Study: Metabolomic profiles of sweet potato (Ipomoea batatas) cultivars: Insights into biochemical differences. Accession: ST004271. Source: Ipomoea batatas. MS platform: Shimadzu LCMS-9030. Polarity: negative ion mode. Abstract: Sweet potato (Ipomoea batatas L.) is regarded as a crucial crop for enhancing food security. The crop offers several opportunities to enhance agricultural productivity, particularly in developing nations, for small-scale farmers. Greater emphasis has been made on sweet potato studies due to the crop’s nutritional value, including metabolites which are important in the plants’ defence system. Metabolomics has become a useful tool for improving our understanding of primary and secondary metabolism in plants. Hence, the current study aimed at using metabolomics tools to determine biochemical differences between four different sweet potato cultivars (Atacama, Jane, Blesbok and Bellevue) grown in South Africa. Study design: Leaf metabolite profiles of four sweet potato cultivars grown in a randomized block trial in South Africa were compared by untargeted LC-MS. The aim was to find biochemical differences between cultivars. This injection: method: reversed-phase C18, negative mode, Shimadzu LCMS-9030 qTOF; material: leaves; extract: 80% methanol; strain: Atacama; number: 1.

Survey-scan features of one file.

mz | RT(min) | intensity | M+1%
341.0871 | 0.81 | 1.2e3 | -
583.0717 | 0.82 | 2.3e3 | -
333.9624 | 0.82 | 1.4e3 | -
545.1143 | 0.82 | 1.4e3 | -
277.0323 | 0.82 | 1.3e3 | -
489.0125 | 0.82 | 3.3e3 | -
471.0756 | 0.82 | 1.5e3 | -
481.0381 | 0.82 | 1.2e3 | -
583.1072 | 0.83 | 2.5e3 | -
452.0592 | 0.84 | 1.8e3 | -
275.0170 | 0.84 | 1.7e3 | -
453.1075 | 0.84 | 1.6e3 | -
467.0509 | 0.84 | 1.2e3 | -
415.1456 | 0.84 | 1.3e3 | -
503.1415 | 0.86 | 1.4e3 | -
454.0400 | 0.86 | 1.1e3 | -
303.0339 | 0.87 | 1.2e3 | -
427.0202 | 0.87 | 1.5e3 | -
567.1303 | 0.89 | 1.5e3 | -
437.0400 | 0.90 | 1.4e3 | -
429.0882 | 0.90 | 4.1e3 | 21
159.0293 | 0.90 | 2.7e3 | -
392.0467 | 0.90 | 1.2e3 | -
134.8647 | 0.92 | 1.8e3 | -
132.8672 | 0.93 | 1.5e3 | -
259.0429 | 0.95 | 2.4e3 | -
311.0051 | 0.98 | 1.2e3 | -
276.0329 | 0.99 | 1.5e3 | -
495.9949 | 1.01 | 1.3e3 | -
365.0179 | 1.05 | 3.2e3 | -
164.0713 | 1.17 | 1.9e3 | -
273.0016 | 1.18 | 1.7e3 | -
310.0014 | 1.26 | 1.2e3 | -
298.8068 | 1.27 | 1.5e3 | -
146.9380 | 1.30 | 1.4e3 | -
160.8415 | 1.31 | 2.8e3 | -
126.9044 | 1.34 | 4.9e3 | -
162.8385 | 1.34 | 3.0e3 | -
190.9279 | 1.34 | 2.2e3 | -
365.0001 | 1.45 | 1.1e3 | -
164.8357 | 1.47 | 1.1e3 | -
365.0165 | 1.52 | 2.6e3 | -
371.0956 | 1.55 | 1.5e3 | -
442.9835 | 1.61 | 4.2e3 | -
178.9962 | 1.61 | 1.3e3 | -
218.1030 | 1.63 | 3.2e3 | -
366.0197 | 1.63 | 1.2e3 | -
441.9765 | 1.64 | 1.1e3 | -
299.0769 | 1.64 | 2.1e3 | -
365.0142 | 1.66 | 4.9e3 | -
279.1083 | 1.67 | 1.6e3 | -
745.1573 | 1.67 | 1.2e3 | -
503.1406 | 1.67 | 2.4e3 | -
302.0596 | 1.69 | 1.6e3 | -
473.0394 | 1.70 | 2.1e3 | -
371.0938 | 1.70 | 1.4e3 | -
495.9929 | 1.70 | 1.2e3 | -
454.0152 | 1.71 | 1.2e3 | -
353.0489 | 1.74 | 1.2e3 | -
533.1312 | 1.74 | 1.1e3 | -
203.0821 | 1.74 | 2.7e3 | -
709.1889 | 1.78 | 1.7e3 | -
271.0699 | 1.79 | 1.1e3 | -
751.1468 | 1.79 | 1.7e3 | -
178.9904 | 1.80 | 2.5e3 | -
356.0977 | 1.80 | 1.8e3 | -
353.4833 | 1.80 | 1.1e3 | -
413.0440 | 1.80 | 1.5e3 | -
760.0952 | 1.81 | 1.7e3 | -
746.1533 | 1.81 | 1.2e3 | -
371.0894 | 1.82 | 1.3e3 | -
724.1812 | 1.82 | 1.1e3 | -
730.1686 | 1.83 | 3.9e3 | -
391.0650 | 1.83 | 1.2e3 | -
761.1019 | 1.85 | 2.6e3 | -
691.1518 | 1.85 | 1.3e3 | -
219.0507 | 1.85 | 1.9e3 | -
353.6738 | 1.86 | 1.2e3 | -
533.1309 | 1.86 | 1.1e3 | -
443.0570 | 1.87 | 2.2e3 | -
731.1687 | 1.87 | 1.6e3 | -
179.0345 | 1.87 | 1.5e3 | -
745.1524 | 1.87 | 3.2e3 | 44
444.9810 | 1.88 | 1.9e3 | -
433.0316 | 1.90 | 1.1e3 | -
723.1780 | 1.90 | 3.1e3 | -
178.9908 | 1.91 | 2.5e3 | -
477.9542 | 1.92 | 1.6e3 | -
443.9844 | 1.92 | 1.3e3 | -
373.0330 | 1.93 | 2.6e3 | -
366.0206 | 1.93 | 1.8e3 | -
437.0405 | 1.94 | 2.4e3 | -
370.0859 | 1.95 | 4.5e3 | -
353.0487 | 1.96 | 1.6e3 | -
375.0304 | 1.96 | 1.3e3 | -
366.0191 | 1.97 | 1.9e3 | -
191.0177 | 1.99 | 1.8e3 | -
312.0806 | 1.99 | 1.4e3 | -
285.0612 | 2.02 | 3.9e3 | -
386.9992 | 2.03 | 1.2e3 | -
